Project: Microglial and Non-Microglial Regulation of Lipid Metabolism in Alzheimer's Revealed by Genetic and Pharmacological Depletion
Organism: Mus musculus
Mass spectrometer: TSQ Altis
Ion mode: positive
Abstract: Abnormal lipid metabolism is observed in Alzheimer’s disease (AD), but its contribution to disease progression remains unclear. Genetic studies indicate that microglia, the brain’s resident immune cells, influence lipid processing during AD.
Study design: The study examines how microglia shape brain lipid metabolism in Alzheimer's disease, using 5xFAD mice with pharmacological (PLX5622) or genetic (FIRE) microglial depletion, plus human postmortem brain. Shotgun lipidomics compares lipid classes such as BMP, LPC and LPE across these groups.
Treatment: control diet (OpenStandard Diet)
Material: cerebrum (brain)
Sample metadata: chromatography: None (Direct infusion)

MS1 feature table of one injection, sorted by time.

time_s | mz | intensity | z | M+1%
373 | 944.6 | 2.6e5 | - | -
373 | 867.1 | 2.6e5 | - | -
374 | 747.4 | 5.3e5 | - | -
374 | 673.1 | 4.1e5 | - | -
374 | 653.6 | 3.9e5 | - | -
374 | 745.5 | 3.2e5 | - | -
374 | 862.8 | 3.1e5 | - | -
374 | 847.1 | 3.0e5 | - | -
374 | 958.2 | 3.0e5 | - | -
374 | 903.2 | 2.9e5 | - | -
374 | 846.0 | 2.8e5 | - | -
374 | 727.8 | 2.8e5 | - | -
374 | 702.6 | 2.6e5 | - | -
374 | 995.5 | 2.6e5 | - | -
374 | 905.6 | 2.6e5 | - | -
374 | 938.3 | 2.6e5 | - | -
374 | 623.6 | 3.1e5 | - | -
374 | 757.3 | 3.0e5 | - | -
374 | 891.7 | 3.0e5 | - | -
374 | 872.5 | 2.8e5 | - | -
374 | 927.6 | 2.8e5 | - | -
374 | 671.5 | 2.7e5 | - | -
374 | 998.0 | 2.6e5 | - | -
374 | 996.2 | 2.6e5 | - | -
374 | 922.7 | 2.5e5 | - | -
375 | 616.5 | 7.1e5 | - | -
375 | 617.4 | 5.8e5 | 1 | 54
375 | 722.6 | 5.5e5 | - | -
375 | 683.5 | 3.5e5 | - | -
375 | 827.9 | 3.5e5 | - | -
375 | 731.6 | 3.4e5 | - | -
375 | 956.7 | 3.1e5 | 1 | 75
375 | 895.4 | 3.0e5 | - | -
375 | 922.0 | 2.7e5 | - | -
375 | 948.4 | 2.6e5 | - | -
376 | 636.1 | 3.2e5 | - | -
376 | 691.7 | 2.6e5 | - | -
378 | 674.4 | 9.8e5 | 1 | 41
379 | 760.6 | 2.8e6 | - | -
382 | 732.6 | 3.2e5 | - | -
386 | 600.3 | 4.0e5 | - | -
394 | 848.6 | 6.4e5 | - | -
396 | 777.6 | 3.8e5 | - | -
396 | 778.6 | 3.4e5 | - | -
397 | 796.6 | 5.8e5 | - | -
397 | 735.5 | 5.2e5 | - | -
398 | 663.5 | 3.5e5 | 1 | 42
398 | 834.7 | 5.2e5 | - | -
399 | 822.6 | 2.9e5 | 1 | 46
400 | 820.5 | 4.1e5 | 1 | 58
400 | 732.5 | 3.2e5 | - | -
401 | 754.6 | 5.9e5 | 1 | 52
401 | 756.6 | 5.5e5 | - | -
401 | 670.5 | 3.0e5 | 1 | 63
402 | 817.6 | 6.7e5 | - | -
402 | 782.5 | 1.4e6 | - | -
402 | 780.6 | 6.4e5 | - | -
403 | 794.6 | 1.6e6 | - | -
403 | 793.6 | 3.9e5 | - | -
404 | 755.5 | 2.8e5 | - | -
405 | 724.5 | 4.4e5 | - | -
406 | 805.5 | 3.6e5 | - | -
406 | 804.5 | 3.3e5 | - | -
406 | 806.6 | 6.9e5 | 1 | 60
406 | 812.6 | 5.3e5 | - | -
406 | 810.6 | 3.4e5 | 1 | 52
407 | 832.6 | 3.9e5 | - | -
407 | 697.4 | 2.8e5 | - | -
410 | 762.6 | 3.1e5 | - | -
410 | 761.7 | 2.6e5 | - | -
413 | 792.6 | 8.9e5 | - | -
413 | 791.6 | 3.2e5 | - | -
413 | 601.6 | 2.9e5 | 1 | 60
414 | 808.6 | 4.0e5 | - | -
414 | 734.6 | 3.8e5 | 1 | 32
414 | 807.6 | 3.1e5 | - | -
417 | 782.5 | 1.1e6 | - | -
417 | 781.6 | 4.0e5 | - | -
417 | 779.5 | 2.7e5 | - | -
418 | 840.6 | 3.0e5 | - | -
